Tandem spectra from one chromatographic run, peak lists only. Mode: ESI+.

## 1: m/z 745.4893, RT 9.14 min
124.975   23 / 184.054   999 / 185.057   63 / 493.275   177 / 494.279   49 / 745.489   651

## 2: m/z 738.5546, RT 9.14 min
95.056   59 / 109.074   62 / 131.060   56 / 133.078   43 / 182.038   62 / 184.054   999 / 215.162   44 / 243.195   166 / 258.207   49 / 260.224   522 / 261.227   121 / 263.225   44 / 278.236   109 / 280.251   323 / 281.255   67 / 293.272   53 / 309.232   124 / 361.266   145 / 362.269   66 / 376.313   173 / 377.316   76 / 394.326   88 / 494.471   47 / 510.464   81 / 522.465   158 / 523.468   77 / 540.473   195 / 541.478   109 / 558.487   217 / 559.486   115 / 613.557   78 / 614.556   42 / 679.468   60 / 720.545   49 / 736.584   43 / 738.547   73

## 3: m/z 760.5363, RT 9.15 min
86.066   15 / 97.072   17 / 109.072   14 / 124.057   14 / 184.054   633 / 185.057   44 / 196.053   25 / 339.180   13 / 341.198   14 / 349.190   88 / 350.200   13 / 383.367   18 / 428.365   25 / 429.368   14 / 442.250   15 / 507.168   20 / 559.502   21 / 598.480   22 / 651.519   19 / 699.474   15 / 705.487   45 / 757.504   15 / 757.580   154 / 758.576   103 / 760.537   999

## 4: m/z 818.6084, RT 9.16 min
86.067   50 / 104.080   272 / 132.078   114 / 146.959   144 / 184.054   223 / 499.334   26 / 613.556   75 / 614.555   37 / 635.540   161 / 636.543   70 / 757.515   37 / 759.532   457 / 760.538   266 / 761.539   69 / 798.592   276 / 799.594   157 / 800.595   39 / 814.590   39 / 815.592   219 / 816.603   999 / 818.608   494

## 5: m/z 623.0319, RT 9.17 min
269.924   47 / 289.933   44 / 291.926   39 / 331.944   102 / 341.199   152 / 351.951   84 / 373.956   39 / 393.964   162 / 413.970   131 / 415.967   115 / 455.982   133 / 457.979   59 / 475.990   166 / 477.985   343 / 540.005   831 / 541.005   89 / 558.014   285 / 623.032   999

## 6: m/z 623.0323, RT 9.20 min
289.931   48 / 331.945   87 / 351.951   65 / 353.946   35 / 393.963   158 / 413.970   108 / 415.965   108 / 455.983   134 / 457.979   37 / 475.989   159 / 477.986   266 / 478.985   40 / 540.004   720 / 541.009   69 / 558.017   265 / 621.412   41 / 623.032   999

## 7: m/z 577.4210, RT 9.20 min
79.024   35 / 95.057   28 / 105.041   26 / 107.059   153 / 119.060   44 / 121.076   33 / 133.076   80 / 135.093   26 / 145.078   37 / 147.094   52 / 149.110   27 / 157.080   35 / 159.095   79 / 161.111   28 / 163.090   25 / 169.082   33 / 171.098   21 / 173.112   38 / 175.127   28 / 183.098   24 / 191.124   27 / 211.131   37 / 213.146   21 / 267.200   53 / 275.186   43 / 276.218   61 / 285.207   23 / 289.165   73 / 290.171   22 / 291.178   25 / 307.191   21 / 325.203   999 / 326.206   237 / 327.212   23 / 575.407   297 / 577.421   659

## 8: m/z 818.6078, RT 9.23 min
86.067   42 / 104.080   235 / 132.077   107 / 133.081   24 / 146.959   149 / 184.054   213 / 499.336   63 / 613.551   72 / 614.556   31 / 635.538   157 / 636.542   70 / 637.543   23 / 750.552   32 / 757.522   40 / 758.516   20 / 759.533   539 / 760.539   273 / 761.542   52 / 798.594   285 / 799.593   163 / 800.596   37 / 814.587   55 / 815.590   245 / 816.601   999 / 818.609   473

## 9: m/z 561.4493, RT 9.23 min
81.038   42 / 85.071   26 / 91.025   36 / 95.056   28 / 105.042   49 / 107.058   32 / 109.073   42 / 119.059   45 / 121.075   65 / 123.091   31 / 131.062   49 / 133.077   193 / 135.092   67 / 145.078   65 / 147.094   117 / 157.079   58 / 171.097   53 / 185.112   30 / 187.131   39 / 189.147   29 / 203.161   49 / 213.147   233 / 215.163   26 / 231.159   214 / 232.161   26 / 239.220   52 / 257.232   54 / 305.200   159 / 306.205   29 / 309.230   52 / 313.263   999 / 314.266   198 / 501.353   32 / 543.437   29 / 559.421   57 / 559.512   53

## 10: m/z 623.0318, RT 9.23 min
289.931   38 / 290.915   36 / 331.943   105 / 351.950   61 / 353.944   38 / 393.963   166 / 413.971   131 / 415.965   96 / 455.982   149 / 457.977   41 / 475.990   190 / 477.985   287 / 540.004   767 / 541.004   96 / 558.014   271 / 623.031   999

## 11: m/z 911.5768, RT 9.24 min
313.262   9 / 314.265   7 / 655.329   26 / 656.336   8 / 659.363   59 / 660.367   22 / 661.368   7 / 745.488   5 / 749.522   9 / 911.577   999

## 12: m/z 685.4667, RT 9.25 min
159.096   14 / 163.091   12 / 169.082   12 / 169.975   16 / 171.094   12 / 175.091   37 / 179.088   10 / 213.109   12 / 231.123   15 / 251.077   12 / 279.159   10 / 285.210   16 / 297.174   10 / 329.201   17 / 341.199   33 / 353.167   15 / 368.252   12 / 369.195   200 / 370.200   53 / 371.178   11 / 371.198   12 / 383.213   16 / 387.208   19 / 388.209   12 / 401.222   79 / 429.218   84 / 430.226   27 / 625.445   59 / 626.446   27 / 627.458   16 / 628.454   11 / 657.411   30 / 682.600   56 / 683.448   20 / 683.601   42 / 685.467   999

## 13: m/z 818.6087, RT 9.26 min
86.067   47 / 104.080   222 / 105.082   24 / 132.078   103 / 146.959   136 / 184.054   227 / 472.361   24 / 499.339   23 / 613.559   83 / 614.560   22 / 635.538   153 / 636.542   76 / 757.523   24 / 759.533   559 / 760.536   258 / 761.542   74 / 798.592   267 / 799.598   136 / 800.605   31 / 814.588   97 / 815.590   322 / 816.603   999 / 818.608   510

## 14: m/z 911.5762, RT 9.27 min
104.079   6 / 184.053   10 / 313.264   12 / 314.260   6 / 347.086   7 / 497.303   7 / 518.344   8 / 639.287   6 / 655.332   31 / 656.338   11 / 659.362   62 / 660.365   25 / 661.367   5 / 749.523   13 / 750.522   6 / 911.576   999

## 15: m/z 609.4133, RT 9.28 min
81.039   18 / 83.056   18 / 84.999   262 / 95.056   23 / 97.073   26 / 109.074   35 / 111.090   20 / 121.076   30 / 135.094   24 / 144.079   67 / 145.079   19 / 153.141   16 / 177.144   115 / 195.156   112 / 239.220   42 / 257.234   61 / 275.242   21 / 297.194   425 / 298.198   48 / 309.172   19 / 310.215   15 / 322.178   18 / 323.189   57 / 324.192   20 / 325.204   15 / 335.150   19 / 341.197   39 / 353.162   155 / 354.168   35 / 355.180   73 / 356.184   19 / 356.271   50 / 357.192   40 / 606.409   82 / 607.409   91 / 609.413   999

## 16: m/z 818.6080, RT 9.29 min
86.068   61 / 104.080   260 / 132.078   110 / 146.959   190 / 178.087   30 / 184.054   245 / 472.360   20 / 499.337   20 / 613.552   89 / 614.558   35 / 635.536   182 / 636.546   83 / 757.515   53 / 758.516   20 / 759.533   591 / 760.536   297 / 761.538   67 / 763.521   22 / 798.593   275 / 799.596   160 / 800.600   61 / 814.586   71 / 815.593   372 / 816.602   999 / 818.609   538

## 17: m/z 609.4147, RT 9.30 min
84.999   500 / 93.042   28 / 95.058   44 / 97.074   52 / 107.059   30 / 109.074   35 / 111.092   27 / 121.077   47 / 135.094   48 / 144.079   89 / 149.110   29 / 171.043   27 / 177.144   133 / 178.150   26 / 195.156   233 / 225.060   29 / 239.222   115 / 257.233   113 / 297.194   684 / 298.197   93 / 310.216   33 / 323.184   60 / 325.202   44 / 327.181   70 / 341.200   61 / 353.164   234 / 354.164   46 / 355.179   138 / 356.275   64 / 357.196   96 / 494.275   38 / 546.379   32 / 606.404   203 / 606.475   29 / 607.411   224 / 609.413   999

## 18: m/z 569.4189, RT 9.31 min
81.041   131 / 95.057   152 / 107.058   166 / 119.060   222 / 121.040   222 / 133.076   169 / 135.057   136 / 145.079   248 / 147.094   126 / 149.073   170 / 157.078   245 / 159.096   307 / 161.075   202 / 169.081   213 / 171.099   164 / 173.111   170 / 175.090   237 / 182.172   195 / 183.097   152 / 185.113   153 / 189.107   154 / 197.113   256 / 201.108   131 / 203.089   279 / 211.131   210 / 225.112   173 / 229.105   134 / 239.092   150 / 289.166   133 / 295.159   252 / 313.168   183 / 315.181   129 / 566.514   243 / 567.401   603 / 567.510   172 / 569.416   999

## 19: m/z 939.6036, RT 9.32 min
161.110   23 / 207.979   34 / 321.308   23 / 324.988   31 / 328.161   35 / 339.180   40 / 341.199   40 / 341.299   27 / 355.177   36 / 361.265   23 / 387.176   23 / 404.142   21 / 415.170   32 / 518.485   38 / 519.494   24 / 520.507   23 / 595.425   37 / 605.401   43 / 611.422   23 / 625.417   25 / 626.542   22 / 639.433   23 / 647.216   23 / 658.273   23 / 659.209   29 / 665.216   31 / 679.568   24 / 681.580   73 / 774.549   207 / 775.548   66 / 776.571   21 / 879.597   23 / 936.571   23 / 937.585   295 / 937.755   33 / 939.601   999

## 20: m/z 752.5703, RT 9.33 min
81.040   135 / 95.058   142 / 109.074   113 / 123.092   95 / 131.062   66 / 133.077   63 / 145.078   94 / 159.095   92 / 173.112   84 / 179.160   241 / 184.054   71 / 231.195   94 / 245.211   126 / 257.213   839 / 258.216   197 / 263.223   93 / 274.240   509 / 275.225   359 / 276.229   81 / 280.251   999 / 281.255   194 / 292.252   145 / 340.274   74 / 376.313   316 / 377.318   86 / 394.324   250 / 395.327   72 / 524.480   70 / 536.481   189 / 537.486   90 / 554.491   727 / 555.495   322 / 556.500   101 / 572.503   436 / 573.506   194 / 734.560   87

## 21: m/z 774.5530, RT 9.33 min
184.054   58 / 346.263   17 / 347.265   6 / 612.498   16 / 613.502   8 / 771.509   10 / 772.511   5 / 772.625   7 / 774.553   999

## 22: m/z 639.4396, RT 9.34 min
81.040   33 / 85.000   53 / 93.040   45 / 95.057   45 / 97.073   29 / 109.075   38 / 119.059   32 / 123.091   34 / 133.080   36 / 147.095   37 / 163.124   30 / 177.144   34 / 256.251   44 / 262.240   509 / 263.242   40 / 280.251   225 / 297.196   83 / 298.196   30 / 325.205   51 / 334.301   37 / 337.167   41 / 339.183   166 / 341.198   55 / 353.200   929 / 354.204   296 / 355.185   77 / 383.211   31 / 500.480   999 / 501.482   146 / 518.491   940 / 519.492   115 / 636.469   41 / 636.520   47 / 637.426   115 / 637.517   42 / 639.439   406

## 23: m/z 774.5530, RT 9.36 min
184.054   130 / 185.055   6 / 262.239   5 / 346.263   20 / 500.476   5 / 612.496   20 / 771.511   20 / 772.518   9 / 772.571   7 / 772.620   7 / 774.553   999

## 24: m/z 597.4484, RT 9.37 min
93.043   11 / 147.096   7 / 173.110   7 / 308.202   7 / 313.188   10 / 323.189   7 / 325.208   7 / 339.184   45 / 340.187   13 / 341.200   148 / 342.204   37 / 343.180   7 / 343.213   17 / 381.230   9 / 488.291   7 / 495.341   29 / 496.346   7 / 509.358   8 / 579.432   8 / 594.420   16 / 595.447   325 / 597.449   999

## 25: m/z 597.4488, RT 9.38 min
133.077   9 / 145.078   9 / 147.094   10 / 159.096   11 / 283.189   10 / 308.200   15 / 309.202   11 / 311.193   13 / 313.191   15 / 339.184   52 / 340.185   14 / 341.199   146 / 342.202   33 / 343.214   24 / 495.342   38 / 594.417   33 / 595.447   465 / 597.448   999

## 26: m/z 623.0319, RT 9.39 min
289.931   39 / 331.944   91 / 341.200   43 / 351.951   54 / 393.965   149 / 413.970   106 / 415.967   114 / 455.985   125 / 475.990   165 / 477.984   275 / 540.004   803 / 541.006   94 / 558.015   285 / 621.417   46 / 623.033   999

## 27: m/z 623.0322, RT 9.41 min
331.943   102 / 341.200   60 / 351.953   53 / 353.947   49 / 393.963   200 / 413.971   100 / 415.967   94 / 455.982   124 / 457.978   39 / 475.990   165 / 477.985   337 / 540.003   872 / 541.004   95 / 558.015   244 / 621.416   61 / 621.448   56 / 623.032   999

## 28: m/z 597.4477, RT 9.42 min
107.059   31 / 157.079   15 / 175.093   20 / 287.150   18 / 308.204   25 / 313.187   15 / 339.183   198 / 340.190   37 / 341.199   137 / 342.202   44 / 343.215   45 / 481.324   51 / 482.327   17 / 579.434   16 / 594.418   93 / 595.434   734 / 597.448   999

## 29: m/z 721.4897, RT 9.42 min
104.080   55 / 124.975   27 / 184.054   999 / 185.056   51 / 313.266   28 / 371.243   25 / 441.122   57 / 469.272   32 / 469.319   30 / 470.275   26 / 577.556   100 / 578.556   40 / 718.492   32 / 718.582   50 / 719.498   71 / 721.489   348

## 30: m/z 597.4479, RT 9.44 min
107.057   15 / 133.079   17 / 135.093   11 / 145.078   16 / 147.094   12 / 159.097   12 / 175.129   14 / 225.148   15 / 281.180   10 / 283.180   9 / 299.191   9 / 311.190   11 / 339.183   174 / 340.188   47 / 341.199   104 / 342.202   22 / 343.180   25 / 343.213   32 / 467.308   16 / 577.420   10 / 579.437   10 / 594.420   235 / 595.432   457 / 597.447   999

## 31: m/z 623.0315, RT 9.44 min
287.935   39 / 289.931   59 / 331.946   103 / 341.198   80 / 351.949   60 / 393.963   172 / 413.969   110 / 415.966   92 / 455.983   164 / 457.977   48 / 475.989   195 / 477.984   291 / 540.004   792 / 541.008   93 / 558.014   267 / 621.450   70 / 623.031   999

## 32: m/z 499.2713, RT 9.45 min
97.038   93 / 99.016   79 / 109.039   87 / 131.060   41 / 133.076   38 / 137.035   48 / 153.031   64 / 157.080   40 / 159.097   58 / 161.115   38 / 173.118   44 / 181.031   138 / 182.033   55 / 191.090   35 / 214.163   35 / 233.023   35 / 247.114   36 / 277.133   36 / 293.159   37 / 390.258   39 / 441.209   35 / 496.438   44 / 497.232   35 / 497.302   40 / 497.393   879 / 497.548   36 / 499.269   999

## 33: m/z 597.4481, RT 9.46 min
84.998   16 / 93.042   14 / 107.058   23 / 121.076   19 / 133.078   17 / 135.095   24 / 145.078   18 / 147.094   18 / 149.075   18 / 149.110   13 / 151.091   12 / 157.081   12 / 159.097   21 / 171.096   15 / 177.070   15 / 187.127   12 / 223.132   15 / 253.182   12 / 283.188   17 / 297.178   14 / 309.203   19 / 311.185   20 / 338.174   16 / 339.184   142 / 340.186   30 / 341.199   206 / 342.201   56 / 343.214   60 / 381.233   13 / 467.309   76 / 468.309   18 / 579.430   21 / 594.419   186 / 595.351   13 / 595.432   486 / 597.448   999

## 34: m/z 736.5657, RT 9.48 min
81.040   36 / 91.025   35 / 93.040   45 / 95.058   52 / 107.058   58 / 109.075   36 / 119.060   46 / 121.076   47 / 133.079   59 / 171.098   45 / 182.038   268 / 184.053   463 / 185.058   43 / 203.162   163 / 269.210   64 / 307.291   96 / 313.264   52 / 361.266   999 / 362.271   237 / 376.292   209 / 377.295   56 / 429.367   43 / 432.318   164 / 468.273   43 / 482.323   36 / 597.444   50 / 610.516   79 / 611.531   75 / 612.542   59 / 613.556   82 / 673.467   36 / 679.462   73 / 733.489   141 / 733.589   59 / 734.538   235 / 736.557   69

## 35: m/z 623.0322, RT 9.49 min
331.943   95 / 351.951   73 / 353.946   40 / 355.177   40 / 393.964   147 / 413.971   85 / 415.966   114 / 455.981   132 / 475.990   164 / 477.986   335 / 540.004   855 / 541.006   82 / 558.015   227 / 621.440   58 / 623.032   999

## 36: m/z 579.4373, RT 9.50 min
81.040   18 / 105.044   28 / 107.057   31 / 109.076   18 / 119.060   44 / 121.074   27 / 131.061   14 / 133.078   23 / 135.092   21 / 145.080   36 / 147.094   29 / 149.111   22 / 151.088   15 / 157.079   15 / 159.095   41 / 161.110   27 / 163.088   25 / 175.129   25 / 187.130   17 / 197.113   18 / 211.129   18 / 267.196   27 / 291.182   33 / 293.196   255 / 294.201   48 / 295.212   35 / 307.194   15 / 309.209   28 / 313.261   18 / 323.185   37 / 325.166   19 / 325.204   50 / 326.205   16 / 576.425   42 / 577.422   580 / 579.436   999

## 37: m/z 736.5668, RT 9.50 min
91.026   45 / 95.057   39 / 105.044   44 / 107.059   66 / 119.058   55 / 121.075   47 / 126.005   39 / 129.032   51 / 131.062   37 / 133.077   37 / 135.092   56 / 147.093   55 / 157.080   64 / 182.039   286 / 184.054   295 / 185.057   40 / 185.115   40 / 203.162   115 / 269.213   59 / 307.289   132 / 361.265   999 / 362.269   194 / 376.293   244 / 377.294   64 / 432.316   118 / 597.448   40 / 610.514   40 / 611.538   67 / 612.532   51 / 613.552   90 / 679.461   63 / 718.556   52 / 733.493   152 / 733.601   49 / 734.542   128 / 736.561   58

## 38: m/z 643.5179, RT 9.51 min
95.057   48 / 109.075   38 / 119.059   46 / 133.077   37 / 147.096   36 / 245.212   62 / 262.239   706 / 263.241   127 / 264.255   294 / 280.250   307 / 281.254   52 / 285.170   51 / 334.300   50 / 337.168   46 / 339.185   66 / 341.199   96 / 353.200   40 / 354.208   65 / 355.215   233 / 356.222   50 / 357.195   45 / 379.238   64 / 385.192   82 / 385.226   55 / 500.479   999 / 501.482   374 / 502.494   313 / 503.499   98 / 518.491   978 / 519.493   360 / 520.503   393 / 521.511   115 / 583.431   42 / 625.506   49 / 640.448   164 / 641.449   621

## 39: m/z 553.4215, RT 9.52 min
79.024   42 / 93.041   75 / 105.042   38 / 107.059   246 / 109.076   29 / 119.059   44 / 121.075   65 / 131.063   31 / 133.077   87 / 145.079   64 / 147.093   60 / 151.090   31 / 157.081   46 / 159.095   127 / 161.112   49 / 171.097   40 / 173.111   63 / 185.113   32 / 197.110   30 / 199.129   49 / 201.145   37 / 211.133   50 / 225.150   44 / 267.198   72 / 268.201   30 / 285.210   40 / 296.320   48 / 299.191   29 / 307.191   31 / 325.203   999 / 326.207   218 / 327.210   27 / 550.628   310 / 551.407   32 / 551.630   177 / 553.419   564

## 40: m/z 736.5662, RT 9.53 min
81.040   74 / 93.042   57 / 107.060   63 / 117.044   49 / 119.059   76 / 121.076   66 / 129.032   41 / 131.062   40 / 133.077   86 / 157.080   41 / 161.109   41 / 171.096   47 / 182.038   321 / 183.043   49 / 184.054   427 / 189.146   41 / 203.161   134 / 269.213   62 / 307.286   103 / 361.265   999 / 362.268   241 / 363.272   45 / 376.290   268 / 377.289   83 / 432.320   145 / 477.279   95 / 597.445   70 / 611.542   62 / 612.549   49 / 613.557   89 / 673.464   47 / 679.465   45 / 718.555   42 / 733.500   109 / 734.521   84 / 736.569   65

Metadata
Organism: Sarcophyton glaucum
Instrument: maXis
Study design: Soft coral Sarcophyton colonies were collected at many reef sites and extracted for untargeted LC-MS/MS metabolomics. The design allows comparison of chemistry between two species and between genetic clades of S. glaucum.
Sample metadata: method: C18 reverse phase, ESI positive, maXis; latitude and longitude as deposited: 7.08 N, 134.26 E; genotype: clade D; extract: dichloromethane-methanol (1:1); material: soft coral tissue, dried
Project: Sarcophyton coral samples from Palau
Keywords: coral
